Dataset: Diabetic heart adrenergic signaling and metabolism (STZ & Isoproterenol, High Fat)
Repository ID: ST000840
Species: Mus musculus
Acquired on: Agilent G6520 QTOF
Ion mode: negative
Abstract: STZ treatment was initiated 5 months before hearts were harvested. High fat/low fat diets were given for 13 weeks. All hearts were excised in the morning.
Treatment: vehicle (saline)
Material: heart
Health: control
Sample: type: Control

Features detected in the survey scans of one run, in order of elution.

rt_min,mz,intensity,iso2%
7.96,248.959,1.0e3,-
7.96,146.015,9.4e2,-
7.96,727.519,8.9e2,-
7.97,172.947,1.9e3,-
7.97,201.136,9.0e2,-
7.99,721.470,1.2e3,-
7.99,122.959,1.0e3,-
8.01,764.484,3.4e3,-
8.01,871.533,2.1e3,-
8.01,766.513,8.1e2,-
8.02,256.225,1.4e3,-
8.02,130.050,1.0e3,-
8.02,309.263,9.9e2,-
8.04,211.067,1.7e3,-
8.04,171.090,1.2e3,-
8.04,514.260,8.6e2,-
8.04,203.086,8.3e2,-
8.06,832.538,1.5e3,-
8.06,147.040,1.5e3,-
8.07,182.037,3.8e3,-
8.07,206.036,1.0e3,-
8.07,116.954,9.6e2,-
8.07,289.038,9.1e2,-
8.07,258.908,7.8e2,-
8.09,285.089,2.4e3,-
8.09,331.246,1.0e3,-
8.09,592.542,1.0e3,-
8.09,909.505,9.6e2,-
8.09,465.120,9.1e2,-
8.11,896.556,1.8e3,-
8.12,407.141,1.1e3,-
8.12,830.504,9.8e2,-
8.14,282.239,1.3e3,-
8.16,600.470,1.3e3,-
8.16,331.249,9.4e2,-
8.17,329.220,3.2e3,-
8.17,330.947,1.2e3,-
8.19,628.517,1.7e3,-
8.19,475.940,1.3e3,-
8.19,600.208,1.2e3,-
8.22,180.025,2.1e3,-
8.22,562.493,1.7e3,-
8.22,580.947,1.1e3,-
8.22,284.253,8.9e2,-
8.22,630.517,8.3e2,-
8.22,779.470,8.2e2,-
8.24,711.952,1.2e3,-
8.24,566.968,1.0e3,-
8.26,328.947,2.8e3,-
8.26,410.110,1.8e3,-
8.26,629.519,9.1e2,-
8.26,236.079,8.6e2,-
8.27,598.474,2.7e3,-
8.27,433.956,1.3e3,-
8.27,1104.557,1.0e3,-
8.27,120.031,1.0e3,-
8.27,836.976,8.5e2,-
8.30,391.268,1.9e3,-
8.30,558.966,1.9e3,-
8.30,390.152,1.4e3,-
8.30,418.983,1.4e3,-
8.30,881.533,8.1e2,-
8.32,872.506,2.5e3,-
8.32,940.004,1.5e3,-
8.32,401.929,9.9e2,-
8.32,917.542,8.3e2,-
8.32,807.120,8.0e2,-
8.34,814.996,2.4e3,-
8.34,419.976,2.2e3,-
8.34,243.111,1.0e3,-
8.35,808.985,1.4e3,-
8.37,1065.019,1.3e3,-
8.37,288.960,1.1e3,-
8.37,689.984,9.1e2,-
8.37,146.018,8.0e2,-
8.39,237.078,3.2e3,-
8.39,423.076,2.0e3,-
8.39,128.024,1.7e3,-
8.39,310.980,9.7e2,-
8.39,292.973,8.0e2,-
8.39,933.994,7.9e2,-
8.40,797.503,1.2e3,-
8.40,538.982,9.5e2,-
8.42,536.985,3.1e3,-
8.42,192.052,2.3e3,-
8.42,341.068,1.1e3,-
8.44,202.097,9.9e2,-
8.44,204.057,9.4e2,-
8.45,408.130,2.0e3,-
8.47,554.119,1.0e3,-
8.50,912.017,1.2e3,-
8.50,628.034,8.5e2,-
8.52,775.505,1.1e3,-
8.52,889.500,8.9e2,-
8.52,711.914,7.9e2,-
8.54,787.007,1.6e3,-
8.54,187.122,1.1e3,-
8.54,991.920,8.2e2,-
8.55,789.005,9.0e2,-
8.57,960.571,1.7e3,-
